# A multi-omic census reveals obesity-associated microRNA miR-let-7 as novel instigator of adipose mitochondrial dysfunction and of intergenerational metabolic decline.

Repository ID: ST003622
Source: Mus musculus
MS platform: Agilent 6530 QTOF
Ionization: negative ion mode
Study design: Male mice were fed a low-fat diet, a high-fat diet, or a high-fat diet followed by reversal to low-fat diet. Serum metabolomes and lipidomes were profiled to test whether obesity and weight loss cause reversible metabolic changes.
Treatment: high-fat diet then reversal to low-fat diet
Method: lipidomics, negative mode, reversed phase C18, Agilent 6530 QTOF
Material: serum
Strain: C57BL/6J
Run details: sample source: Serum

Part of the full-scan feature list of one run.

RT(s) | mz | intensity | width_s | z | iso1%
265 | 736.513 | 1.3e3 | 6 | 1 | 61
266 | 223.140 | 1.5e3 | 5 | - | -
266 | 703.002 | 1.2e3 | 10 | - | -
266 | 113.070 | 3.1e3 | 42 | - | -
266 | 195.080 | 1.3e3 | 6 | - | -
267 | 721.501 | 3.0e3 | 6 | 1 | 61
267 | 393.296 | 2.0e3 | 7 | - | -
267 | 785.577 | 1.2e3 | 6 | - | -
267 | 761.562 | 1.2e3 | 5 | - | -
267 | 423.147 | 1.6e3 | 6 | - | -
268 | 822.591 | 3.1e3 | 6 | 1 | 56
268 | 461.360 | 2.6e3 | 6 | 1 | 35
268 | 767.534 | 1.5e3 | 16 | - | -
268 | 848.558 | 1.5e3 | 5 | - | -
268 | 795.552 | 3.4e3 | 4 | 1 | 48
268 | 874.579 | 2.0e3 | 6 | - | -
269 | 771.531 | 2.3e3 | 6 | - | -
269 | 766.536 | 1.8e3 | 12 | - | -
269 | 847.556 | 2.9e3 | 6 | - | -
269 | 538.998 | 1.5e3 | 31 | - | -
269 | 300.005 | 1.3e3 | 4 | - | -
270 | 791.542 | 1.6e3 | 9 | 1 | 63
270 | 403.120 | 1.2e3 | 15 | - | -
270 | 217.161 | 1.2e3 | 7 | - | -
270 | 388.031 | 1.2e3 | 9 | - | -
271 | 226.979 | 1.2e3 | 7 | - | -
271 | 276.990 | 2.5e3 | 44 | - | -
271 | 306.025 | 2.2e3 | 47 | - | -
271 | 712.920 | 1.7e3 | 6 | 2 | 90
271 | 482.152 | 1.1e3 | 10 | - | -
272 | 373.009 | 1.8e3 | 19 | - | -
272 | 209.003 | 1.2e3 | 4 | - | -
272 | 422.136 | 2.1e3 | 3 | - | -
272 | 155.005 | 1.7e3 | 4 | - | -
272 | 441.254 | 1.1e3 | 3 | - | -
273 | 870.548 | 2.3e3 | 9 | - | -
273 | 101.001 | 2.1e3 | 6 | - | -
273 | 869.549 | 1.5e3 | 9 | - | -
273 | 358.995 | 1.4e3 | 18 | - | -
273 | 219.003 | 1.3e3 | 22 | - | -
273 | 150.998 | 1.8e3 | 17 | - | -
273 | 241.214 | 1.8e3 | 21 | - | -
273 | 898.554 | 1.6e3 | 8 | - | -
273 | 415.305 | 1.4e3 | 29 | - | -
273 | 335.217 | 1.2e3 | 8 | - | -
273 | 203.100 | 1.1e3 | 10 | - | -
274 | 422.131 | 2.4e3 | 4 | - | -
274 | 337.230 | 1.9e3 | 16 | - | -
274 | 696.539 | 1.4e3 | 8 | - | -
274 | 181.069 | 1.8e3 | 8 | - | -
274 | 335.035 | 1.4e3 | 14 | - | -
274 | 319.226 | 1.3e3 | 4 | - | -
275 | 197.048 | 2.4e3 | 18 | - | -
275 | 419.311 | 2.0e3 | 4 | 1 | 33
275 | 375.178 | 1.7e3 | 11 | - | -
275 | 253.029 | 1.7e3 | 12 | - | -
275 | 829.534 | 1.5e3 | 6 | - | -
275 | 269.247 | 1.5e3 | 3 | - | -
275 | 756.559 | 1.5e3 | 9 | 1 | 54
275 | 423.140 | 1.5e3 | 4 | - | -
275 | 543.442 | 1.3e3 | 5 | - | -
275 | 352.211 | 1.2e3 | 41 | - | -
275 | 919.568 | 2.7e3 | 6 | 1 | 71
275 | 1083.576 | 2.2e3 | 5 | 1 | 51
275 | 837.547 | 1.8e3 | 11 | - | -
275 | 253.033 | 1.8e3 | 4 | - | -
275 | 1089.593 | 1.7e3 | 5 | 1 | 62
275 | 203.028 | 1.2e3 | 14 | - | -
276 | 239.094 | 3.3e3 | 35 | - | -
276 | 400.144 | 3.2e3 | 46 | - | -
276 | 1007.589 | 3.0e3 | 5 | 1 | 58
276 | 737.535 | 2.7e3 | 5 | 1 | 55
276 | 179.055 | 2.2e3 | 38 | - | -
276 | 1001.571 | 2.1e3 | 7 | 1 | 66
276 | 288.014 | 1.5e3 | 6 | - | -
276 | 449.150 | 1.3e3 | 17 | - | -
276 | 823.548 | 1.1e3 | 5 | - | -
276 | 89.023 | 3.2e3 | 28 | - | -
276 | 225.004 | 2.2e3 | 28 | - | -
276 | 340.124 | 2.0e3 | 32 | - | -
276 | 793.539 | 1.1e3 | 11 | 1 | 48
277 | 461.361 | 2.3e3 | 5 | 1 | 37
277 | 121.030 | 1.9e3 | 17 | - | -
277 | 725.926 | 1.6e3 | 5 | 2 | 88
277 | 294.178 | 1.4e3 | 9 | - | -
277 | 1025.555 | 1.3e3 | 3 | 1 | 65
277 | 873.541 | 2.8e3 | 7 | - | -
277 | 1330.065 | 2.3e3 | 4 | 1 | 85
277 | 423.145 | 1.4e3 | 2 | - | -
277 | 411.347 | 1.4e3 | 33 | - | -
277 | 202.029 | 1.1e3 | 10 | - | -
278 | 744.560 | 2.9e3 | 4 | 1 | 58
278 | 684.538 | 2.4e3 | 4 | 1 | 50
278 | 353.199 | 2.0e3 | 6 | - | -
278 | 1412.071 | 1.2e3 | 4 | 1 | 90
278 | 631.510 | 1.2e3 | 2 | - | -
278 | 867.506 | 1.2e3 | 5 | 1 | 63
278 | 1256.004 | 3.1e3 | 4 | 1 | 78
278 | 555.439 | 2.4e3 | 15 | - | -
278 | 849.550 | 1.2e3 | 8 | - | -
